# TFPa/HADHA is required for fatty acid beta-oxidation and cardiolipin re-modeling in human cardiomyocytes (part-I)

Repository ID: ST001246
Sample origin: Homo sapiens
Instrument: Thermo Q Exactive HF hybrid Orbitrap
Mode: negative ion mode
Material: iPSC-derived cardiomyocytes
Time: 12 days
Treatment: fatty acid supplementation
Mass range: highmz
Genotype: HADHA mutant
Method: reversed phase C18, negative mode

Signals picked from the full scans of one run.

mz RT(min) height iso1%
1295.070 0.34 8.2e4 45
1317.051 0.34 4.7e4 55
1279.607 0.34 4.4e4 228
1301.085 0.34 3.4e4 52
1323.068 0.34 3.1e4 -
1930.147 0.34 2.5e4 -
1311.037 0.34 2.4e4 57
1273.089 0.35 1.7e5 51
1864.205 0.35 1.1e5 59
1246.133 0.35 1.1e5 93
1257.624 0.35 9.0e4 193
1268.115 0.35 7.9e4 78
1265.106 0.35 7.6e4 89
1276.096 0.35 7.6e4 85
1254.118 0.35 7.3e4 44
1254.619 0.35 5.4e4 -
1235.645 0.35 5.1e4 -
1243.125 0.35 5.0e4 76
1886.184 0.35 4.4e4 71
1591.125 0.35 4.1e4 42
1560.664 0.35 4.1e4 69
1579.630 0.35 3.6e4 85
1284.580 0.35 3.6e4 85
1273.592 0.35 3.5e4 247
1572.160 0.35 3.4e4 -
1549.678 0.35 3.4e4 -
1262.102 0.35 3.3e4 77
1582.642 0.35 3.2e4 69
1601.611 0.35 3.1e4 115
1598.606 0.35 3.1e4 103
1287.084 0.35 2.9e4 63
1924.127 0.35 2.9e4 84
1591.628 0.35 2.8e4 -
1291.058 0.35 2.8e4 76
1568.639 0.35 2.7e4 137
1593.631 0.35 2.7e4 -
1903.158 0.35 2.5e4 -
1558.171 0.35 2.4e4 -
1581.605 0.35 2.2e4 -
1604.620 0.35 2.2e4 70
1842.225 0.35 1.4e5 68
1801.195 0.35 1.2e5 61
1823.176 0.35 1.0e5 63
1225.618 0.35 7.4e4 98
1236.605 0.35 6.0e4 60
1233.603 0.35 5.3e4 89
1232.061 0.35 5.3e4 34
1518.672 0.35 5.2e4 -
1529.164 0.35 4.6e4 -
1540.654 0.35 4.5e4 -
1244.590 0.35 4.5e4 87
1247.598 0.35 4.5e4 85
1845.155 0.35 4.2e4 58
1255.578 0.35 4.1e4 80
1548.134 0.35 4.1e4 -
1559.121 0.35 3.7e4 101
1551.146 0.35 3.5e4 -
1222.612 0.35 3.2e4 90
1541.156 0.35 3.1e4 -
1214.629 0.35 3.0e4 -
1548.634 0.35 3.0e4 -
1578.112 0.35 3.0e4 -
1537.141 0.35 2.8e4 -
1252.573 0.35 2.8e4 91
1874.160 0.35 2.7e4 -
1567.104 0.35 2.3e4 -
1863.157 0.35 2.3e4 -
1558.666 0.35 2.2e4 -
1875.187 0.35 2.2e4 -
1238.077 0.36 9.3e4 41
1782.149 0.36 5.1e4 65
1760.168 0.36 4.8e4 -
1804.125 0.36 3.3e4 -
1224.073 0.36 2.9e4 -
1839.143 0.36 2.8e4 56
1498.155 0.36 2.7e4 -
1508.648 0.36 2.6e4 -
1520.138 0.36 2.4e4 -
1857.222 0.36 3.1e4 67
1879.205 0.36 3.0e4 73
1314.062 0.36 2.2e4 -
1269.187 0.36 1.7e5 47
1313.150 0.36 1.6e5 49
1250.142 0.36 1.5e5 46
1228.161 0.36 1.1e5 43
1272.123 0.36 9.5e4 47
1307.131 0.36 4.2e4 43
1389.134 0.36 2.7e4 62
1325.214 0.36 1.2e5 55
1347.196 0.37 1.2e5 51
1548.271 0.37 3.0e4 50
1507.243 0.37 2.7e4 57
1570.252 0.37 2.5e4 56
1582.315 0.37 2.4e4 66
1227.283 0.38 2.4e4 42
1377.385 0.38 2.4e4 47
1261.324 0.38 3.1e4 67
1433.413 0.38 2.4e4 51
1253.440 0.40 3.1e4 52
1327.475 0.40 2.8e4 52
1242.462 0.40 2.7e4 55
1223.035 0.42 1.5e5 42
1305.039 0.42 1.1e5 61
1207.063 0.42 9.3e4 49
1289.067 0.42 9.1e4 63
1387.043 0.42 8.4e4 60
1371.072 0.42 6.9e4 61
1291.022 0.42 6.9e4 52
1275.050 0.42 6.5e4 -
1469.046 0.42 6.0e4 75
1209.019 0.42 5.9e4 45
1357.053 0.42 4.8e4 49
1453.076 0.42 4.7e4 -
1265.021 0.42 4.1e4 83
1537.035 0.42 4.0e4 -
1238.048 0.42 3.8e4 -
1332.039 0.42 3.7e4 -
1249.049 0.42 3.5e4 120
1298.041 0.42 3.2e4 -
1216.035 0.42 3.1e4 -
1395.042 0.42 3.1e4 -
1299.023 0.42 3.1e4 -
1619.047 0.42 3.0e4 -
1715.058 0.42 2.8e4 -
1422.042 0.42 2.7e4 -
1339.038 0.42 2.7e4 -
1264.540 0.42 2.7e4 -
1272.037 0.42 2.5e4 -
1268.045 0.42 2.4e4 -
1396.025 0.42 2.4e4 -
1589.050 0.42 2.3e4 -
1239.010 0.42 8.6e4 53
1321.014 0.42 7.2e4 62
1373.026 0.42 6.2e4 56
1455.033 0.42 4.9e4 65
1389.004 0.42 4.6e4 -
1567.022 0.42 4.3e4 -
1485.022 0.42 4.0e4 -
1471.012 0.42 3.3e4 -
1313.035 0.42 3.0e4 -
1355.018 0.42 2.9e4 -
1429.034 0.42 2.8e4 72
1418.031 0.42 2.6e4 -
1650.026 0.42 2.5e4 78
1232.014 0.42 2.5e4 -
1277.009 0.42 2.4e4 -
1500.025 0.42 2.4e4 -
1280.011 0.42 2.4e4 94
1554.014 0.42 2.3e4 -
1362.019 0.42 2.3e4 -
1254.023 0.42 2.3e4 -
1418.993 0.42 2.4e4 -
1224.992 0.43 4.0e4 -
1254.984 0.44 3.8e4 56
1322.976 0.44 3.0e4 58
1404.979 0.44 2.6e4 57
1352.964 0.44 2.2e4 67
1336.989 0.44 3.1e4 73
1240.968 0.44 3.1e4 56
1479.987 0.44 2.3e4 -
1249.595 0.66 5.9e4 72
1263.588 0.66 4.5e4 87
1241.608 0.66 3.3e4 78
1294.519 0.66 3.3e4 100
1361.559 0.66 2.9e4 87
1301.541 0.66 2.8e4 78
1285.571 0.66 7.7e4 84
1279.557 0.66 4.0e4 78
1416.834 1.20 2.6e4 71
1438.816 1.21 2.8e4 79
1309.570 2.44 6.8e4 -
1334.589 2.44 2.3e4 62
1307.568 2.45 1.1e5 75
1310.571 2.45 3.4e4 38
1278.014 3.11 7.5e4 81
1284.031 3.11 5.8e4 78
1360.018 3.11 5.2e4 78
1202.029 3.11 5.1e4 83
1366.038 3.11 2.4e4 -
1249.708 3.23 2.2e4 61
1205.683 3.38 3.9e4 67
1442.805 3.40 2.5e4 82
1231.697 3.45 4.5e4 66
1607.979 3.54 2.2e4 92
1636.014 3.54 7.7e4 100
1657.998 3.55 7.6e4 106
1537.999 3.58 4.2e4 99
1560.984 3.58 4.0e4 -
1559.984 3.59 4.3e4 -
1661.016 3.59 3.9e4 67
1631.976 3.59 3.4e4 93
1562.999 3.59 2.7e4 -
1540.005 3.59 2.3e4 -
1633.994 3.59 9.7e4 88
1476.993 3.59 5.9e4 94
1638.027 3.59 5.4e4 91
1667.954 3.59 4.7e4 97
1692.001 3.59 4.4e4 99
1694.975 3.59 3.6e4 86
1251.722 3.60 5.6e4 71
1227.678 3.60 2.2e4 63
1615.030 3.62 4.7e4 57
1592.036 3.62 2.9e4 36
1430.914 3.62 2.9e4 86
1408.931 3.62 2.4e4 72
1543.023 3.63 3.9e4 28
1619.951 3.63 2.7e4 96
1561.996 3.63 1.8e5 92
1585.995 3.63 1.4e5 94
1643.992 3.63 3.4e4 102
1667.995 3.63 3.0e4 90
1626.016 3.63 2.9e4 107
1670.973 3.63 2.5e4 109
1583.974 3.63 2.2e4 92
1233.645 3.67 2.5e4 79
1271.689 3.67 1.6e5 66
1235.693 3.67 1.6e5 66
1331.712 3.67 1.6e5 71
1252.679 3.67 1.2e5 78
1211.666 3.67 1.0e5 66
1317.696 3.67 7.1e4 67
1307.668 3.67 6.8e4 77
1353.694 3.67 5.1e4 75
1287.659 3.67 5.1e4 66
1310.645 3.67 4.5e4 58
1293.668 3.67 3.8e4 67
1205.654 3.67 3.7e4 74
1208.176 3.67 3.3e4 97
1347.681 3.67 3.2e4 82
1283.619 3.67 3.1e4 63
1763.051 3.67 3.0e4 190
1227.162 3.67 2.6e4 -
1220.195 3.67 2.6e4 87
1960.195 3.67 2.5e4 118
1239.174 3.67 2.4e4 131
1413.719 3.67 2.4e4 72
1329.648 3.67 2.3e4 74
1265.676 3.67 6.9e4 69
1247.647 3.67 5.2e4 74
1210.195 3.67 2.5e4 97
1223.620 3.67 2.5e4 75
1988.226 3.68 2.4e4 94
1686.033 3.69 2.5e4 92
1609.999 3.69 2.3e4 -
1588.015 3.69 3.7e4 76
1564.017 3.69 2.4e4 87
1611.005 3.70 2.2e4 103
1354.787 3.73 9.1e4 -
1213.746 3.73 4.7e4 71
1355.791 3.74 7.1e4 41
1638.032 3.74 4.6e4 92
1662.029 3.74 3.7e4 101
1291.669 3.74 1.1e5 -
1337.696 3.74 6.2e4 -
1397.719 3.74 3.8e4 85
1313.650 3.74 3.7e4 -
1267.622 3.74 2.9e4 -
1269.618 3.74 2.5e4 -
1353.667 3.74 2.3e4 -
1472.346 3.75 9.6e4 170
1293.666 3.75 6.9e4 78
1970.215 3.75 6.8e4 143
1277.668 3.75 4.8e4 81
1644.429 3.75 4.1e4 -
1632.926 3.75 4.0e4 105
1332.685 3.75 3.9e4 -
1383.704 3.75 3.9e4 -
1318.687 3.75 3.4e4 76
1626.935 3.75 3.3e4 -
1631.425 3.75 2.9e4 119
1646.440 3.75 2.6e4 -
1642.922 3.75 2.6e4 159
1619.926 3.75 2.5e4 -
1655.422 3.75 2.4e4 106
1560.960 3.75 6.9e4 156
1272.664 3.75 5.6e4 57
1253.635 3.75 4.9e4 -
1572.454 3.75 4.4e4 -
1613.438 3.75 4.2e4 107
1263.695 3.75 3.5e4 -
1843.009 3.75 3.1e4 81
1842.504 3.75 2.9e4 -
1664.044 3.76 1.9e5 112
1948.234 3.76 1.3e5 117
1231.647 3.76 1.3e5 -
1234.215 3.76 7.5e4 -
1690.060 3.76 6.6e4 114
1615.046 3.76 6.2e4 -
1210.167 3.76 5.6e4 -
1679.051 3.76 5.6e4 -
1797.511 3.76 4.6e4 170
1614.931 3.76 4.5e4 141
1797.011 3.76 4.4e4 -
1226.176 3.76 4.2e4 -
1598.923 3.76 4.0e4 80
1611.916 3.76 3.7e4 104
1550.935 3.76 3.6e4 -
1814.022 3.76 3.5e4 112
1832.008 3.76 3.5e4 113
1244.702 3.76 3.4e4 130
1832.511 3.76 3.3e4 118
1208.185 3.76 3.1e4 -
1622.436 3.76 2.9e4 119
1248.692 3.76 2.7e4 -
1242.154 3.76 2.6e4 -
1840.495 3.76 2.4e4 142
1540.013 3.77 1.9e5 91
1516.838 3.77 1.9e5 74
1927.842 3.77 1.4e5 189
1203.701 3.77 1.3e5 111
1564.022 3.77 1.2e5 112
1747.040 3.77 1.2e5 201
1922.219 3.77 1.1e5 79
1251.627 3.77 9.6e4 -
1955.156 3.77 9.4e4 67
1920.513 3.77 9.1e4 182
1207.623 3.77 9.0e4 78
1211.166 3.77 8.0e4 117
1954.824 3.77 7.7e4 103
1432.921 3.77 7.4e4 89
1942.832 3.77 7.0e4 -
1544.274 3.77 6.4e4 -
1563.595 3.77 6.3e4 -
1943.165 3.77 6.3e4 73
1969.154 3.77 6.0e4 -
1227.204 3.77 6.0e4 50
1702.046 3.77 5.8e4 -
1964.160 3.77 5.7e4 -
1543.934 3.77 5.6e4 -
1942.493 3.77 5.6e4 105
1934.839 3.77 5.5e4 308
1551.601 3.77 5.1e4 -
1570.924 3.77 4.8e4 135
1233.180 3.77 4.8e4 -
1954.486 3.77 4.8e4 187
1551.267 3.77 4.8e4 -
1962.483 3.77 4.8e4 117
1581.451 3.77 4.8e4 104
1592.451 3.77 4.6e4 84
1962.823 3.77 4.5e4 127
1309.701 3.77 4.3e4 84
1934.173 3.77 4.2e4 -
1516.012 3.77 4.1e4 -
1962.157 3.77 4.1e4 -
1595.444 3.77 4.1e4 114
1787.508 3.77 4.0e4 145
1225.640 3.77 4.0e4 -
1776.016 3.77 4.0e4 166
1765.528 3.77 3.9e4 131
1287.684 3.77 3.9e4 66
1814.522 3.77 3.8e4 83
1969.483 3.77 3.7e4 -
1787.003 3.77 3.7e4 155
1911.629 3.77 3.7e4 -
1214.168 3.77 3.7e4 218
1632.424 3.77 3.6e4 144
1558.936 3.77 3.6e4 -
1911.123 3.77 3.6e4 -
1978.485 3.77 3.4e4 -
1736.562 3.77 3.2e4 -
1323.676 3.77 3.2e4 -
1605.935 3.77 3.2e4 91
1620.925 3.77 3.1e4 104
1807.511 3.77 3.0e4 121
1257.177 3.77 2.9e4 -
1637.920 3.77 2.3e4 -
1227.631 3.77 2.2e4 -
1256.694 3.77 2.0e5 42
1994.214 3.77 1.3e5 115
1223.178 3.77 9.8e4 100
1241.674 3.77 8.9e4 72
1583.949 3.77 8.7e4 127
1271.662 3.77 8.5e4 -
1334.271 3.77 8.3e4 127
1601.931 3.77 6.9e4 127
1548.454 3.77 5.8e4 104
1614.442 3.77 5.8e4 -
1563.260 3.77 5.7e4 82
1222.186 3.77 5.7e4 181
1202.667 3.77 5.6e4 116
1246.194 3.77 5.5e4 56
1922.638 3.77 5.2e4 -
1968.820 3.77 5.1e4 -
1235.202 3.77 5.1e4 -
1591.936 3.77 4.8e4 74
1594.944 3.77 4.8e4 -
1971.485 3.77 4.7e4 -
1756.524 3.77 4.5e4 109
1984.228 3.77 4.3e4 68
1577.924 3.77 4.3e4 109
1634.932 3.77 4.2e4 59
1221.156 3.77 4.2e4 -
1829.993 3.77 4.0e4 -
1238.194 3.77 3.9e4 -
1818.509 3.77 3.8e4 126
1200.660 3.77 3.8e4 -
1833.518 3.77 3.5e4 122
1626.445 3.77 3.3e4 87
1830.505 3.77 3.3e4 -
1246.692 3.77 3.3e4 94
